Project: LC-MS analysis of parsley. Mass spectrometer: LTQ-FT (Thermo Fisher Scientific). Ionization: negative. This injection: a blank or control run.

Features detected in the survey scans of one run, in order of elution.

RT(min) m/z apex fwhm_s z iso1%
103.56 655.443 1.8e3 33 - -
103.56 595.495 1.8e3 23 - -
103.60 425.021 3.7e3 53 - -
103.60 653.538 2.1e3 25 - -
103.60 481.245 2.0e3 15 - -
103.60 537.417 1.9e3 32 - -
103.64 837.220 2.2e3 30 - -
103.64 655.480 2.0e3 15 - -
103.64 521.221 1.9e3 48 - -
103.64 749.667 1.9e3 20 - -
103.64 976.947 1.9e3 53 - -
103.69 782.546 3.8e3 123 - -
103.69 551.469 2.8e3 22 - -
103.69 456.378 2.8e3 28 - -
103.69 480.449 2.6e3 15 - -
103.69 705.450 2.1e3 32 - -
103.69 581.559 2.0e3 13 - -
103.69 735.615 2.0e3 25 - -
103.69 480.816 1.9e3 13 - -
103.73 556.389 4.1e3 33 - -
103.73 533.389 2.8e3 183 - -
103.73 470.262 2.7e3 58 - -
103.73 753.580 2.6e3 83 - -
103.73 441.281 2.4e3 63 - -
103.73 481.353 2.3e3 40 - -
103.73 749.429 2.2e3 22 - -
103.73 482.859 2.2e3 43 - -
103.73 699.562 1.9e3 20 - -
103.73 465.432 1.9e3 33 - -
103.77 920.860 4.2e3 58 - -
103.77 756.530 3.3e3 198 - -
103.77 1351.471 2.1e3 20 - -
103.77 691.528 2.0e3 20 - -
103.77 555.427 1.9e3 23 - -
103.77 445.208 1.8e3 22 - -
103.77 373.187 1.6e3 17 - -
103.81 516.730 2.1e3 33 - -
103.81 653.463 2.0e3 25 - -
103.81 431.229 1.9e3 15 - -
103.85 526.206 3.4e3 35 - -
103.85 565.448 3.4e3 75 - -
103.85 356.477 3.3e3 28 - -
103.85 708.469 3.0e3 182 - -
103.85 957.139 2.9e3 170 - -
103.85 679.589 2.8e3 165 - -
103.85 448.263 2.4e3 40 - -
103.85 763.591 2.3e3 120 - -
103.89 551.433 3.7e3 232 - -
103.89 613.905 3.5e3 22 - -
103.89 690.590 3.3e3 108 - -
103.89 334.872 3.1e3 28 - -
103.89 380.977 2.7e3 195 - -
103.89 518.717 2.5e3 121 - -
103.89 683.511 2.5e3 103 - -
103.89 667.516 2.3e3 40 - -
103.89 539.272 2.3e3 58 - -
103.89 954.671 2.2e3 10 - -
103.89 427.220 2.1e3 15 - -
103.89 759.504 2.0e3 37 - -
103.89 391.198 1.9e3 53 - -
103.89 541.411 1.9e3 23 - -
103.94 681.961 2.8e3 75 - -
103.94 703.573 2.6e3 28 - -
103.94 611.490 2.1e3 91 - -
103.94 607.532 1.7e3 35 - -
103.98 330.980 3.0e3 35 - -
103.98 345.156 2.4e3 17 - -
103.98 926.951 2.4e3 68 - -
103.98 497.385 2.3e3 35 - -
104.02 999.828 4.0e3 170 - -
104.02 595.459 3.5e3 133 - -
104.02 460.439 3.2e3 83 - -
104.02 444.246 2.8e3 63 - -
104.02 960.971 2.5e3 63 - -
104.02 972.837 2.3e3 23 - -
104.02 844.093 2.0e3 30 - -
104.02 553.484 1.8e3 20 - -
104.02 551.345 1.6e3 17 - -
104.06 1003.869 3.4e3 105 - -
104.06 459.370 2.9e3 130 - -
104.06 273.135 2.3e3 58 - -
104.06 591.573 2.2e3 58 - -
104.06 220.778 2.2e3 50 - -
104.10 425.034 3.3e3 25 - -
104.10 595.495 2.9e3 18 - -
104.10 190.533 2.5e3 35 - -
104.10 597.437 2.4e3 23 - -
104.10 678.612 2.0e3 23 - -
104.10 709.563 1.7e3 28 - -
104.10 579.463 1.6e3 23 - -
104.15 539.433 3.7e3 58 - -
104.15 980.940 3.0e3 75 - -
104.15 611.454 2.6e3 78 - -
104.15 541.251 2.4e3 38 - -
104.15 1144.929 2.2e3 25 - -
104.15 523.474 2.2e3 43 - -
104.19 493.390 2.8e3 35 - -
104.19 837.223 2.6e3 40 - -
104.19 745.549 2.2e3 112 - -
104.19 579.501 2.2e3 23 - -
104.19 609.539 1.4e3 30 - -
104.23 677.610 3.0e3 88 - -
104.23 526.245 2.9e3 25 - -
104.23 565.448 2.6e3 50 - -
104.23 735.651 2.6e3 78 - -
104.23 623.454 2.2e3 28 - -
104.23 383.190 2.0e3 50 - -
104.23 735.614 2.0e3 25 - -
104.23 688.564 2.0e3 50 - -
104.23 577.520 2.0e3 15 - -
104.23 483.399 1.5e3 25 - -
104.27 405.265 4.2e3 15 - -
104.27 315.739 4.0e3 38 - -
104.27 502.303 3.9e3 18 - -
104.27 593.355 3.4e3 73 - -
104.27 681.495 3.0e3 58 - -
104.27 665.609 2.6e3 45 - -
104.27 663.594 2.3e3 30 - -
104.27 559.456 2.1e3 50 - -
104.27 745.956 2.1e3 20 - -
104.27 1071.795 1.8e3 15 - -
104.27 669.496 1.8e3 23 - -
104.31 562.516 2.7e3 45 - -
104.31 563.543 2.6e3 25 - -
104.31 469.354 2.6e3 58 - -
104.31 481.997 2.2e3 79 - -
104.31 625.505 1.9e3 40 - -
104.35 425.022 3.6e3 38 - -
104.35 681.534 2.4e3 35 - -
104.35 515.867 2.2e3 45 - -
104.35 751.644 1.9e3 18 - -
104.40 313.239 3.9e3 28 - -
104.40 513.417 3.1e3 148 - -
104.40 956.863 3.1e3 45 - -
104.40 649.615 3.0e3 165 - -
104.40 537.453 2.9e3 83 - -
104.40 511.438 2.0e3 15 - -
104.44 454.274 2.4e3 15 - -
104.44 612.970 2.1e3 25 - -
104.44 737.521 1.8e3 20 - -
104.44 829.544 1.6e3 38 - -
104.48 579.537 4.0e3 48 - -
104.48 999.810 2.3e3 53 - -
104.48 574.329 2.2e3 70 - -
104.48 1129.412 2.0e3 10 - -
104.48 299.150 2.0e3 30 - -
104.48 220.777 1.9e3 28 - -
104.52 676.966 3.3e3 38 - -
104.52 794.477 2.6e3 30 - -
104.52 480.817 2.6e3 50 - -
104.52 595.531 2.6e3 178 - -
104.52 687.543 2.4e3 133 - -
104.52 535.437 2.4e3 15 - -
104.52 539.468 2.4e3 50 - -
104.52 497.385 2.1e3 35 - -
104.52 637.578 2.0e3 55 - -
104.52 401.183 1.8e3 13 - -
104.56 757.523 3.4e3 272 - -
104.56 408.269 3.3e3 28 - -
104.56 1083.826 2.6e3 85 - -
104.56 273.135 2.2e3 20 - -
104.56 551.469 2.0e3 13 - -
104.56 445.208 1.7e3 38 - -
104.56 653.462 1.6e3 15 - -
104.61 497.422 2.8e3 108 - -
104.61 885.501 2.4e3 48 - -
104.61 1118.885 2.2e3 40 - -
104.61 567.303 2.1e3 50 - -
104.61 454.275 1.9e3 15 - -
104.61 523.401 1.9e3 38 - -
104.65 627.485 3.0e3 103 - -
104.65 1113.972 2.9e3 20 - -
104.65 667.517 2.2e3 40 - -
104.65 723.578 2.1e3 35 - -
104.65 1071.792 2.0e3 30 - -
104.65 579.427 1.7e3 10 - -
104.65 637.506 1.6e3 20 - -
104.65 483.370 1.6e3 15 - -
104.69 334.881 4.1e3 18 - -
104.69 315.742 3.3e3 25 - -
104.69 485.283 3.1e3 25 - -
104.69 521.261 2.5e3 18 - -
104.69 441.263 2.5e3 63 - -
104.69 593.479 2.3e3 58 - -
104.69 597.438 2.2e3 20 - -
104.69 427.219 2.0e3 33 - -
104.69 451.380 1.9e3 35 - -
104.73 502.310 3.8e3 23 - -
104.73 527.433 2.7e3 43 - -
104.73 259.119 2.3e3 23 - -
104.73 613.696 2.3e3 45 - -
104.73 663.593 2.2e3 23 - -
104.73 391.198 1.8e3 20 - -
104.73 637.542 1.8e3 20 - -
104.73 190.533 1.6e3 15 - -
104.73 563.249 1.6e3 18 - -
104.77 819.521 3.3e3 38 - -
104.77 693.604 2.4e3 73 - -
104.77 450.790 2.0e3 34 - -
104.77 653.500 2.0e3 23 - -
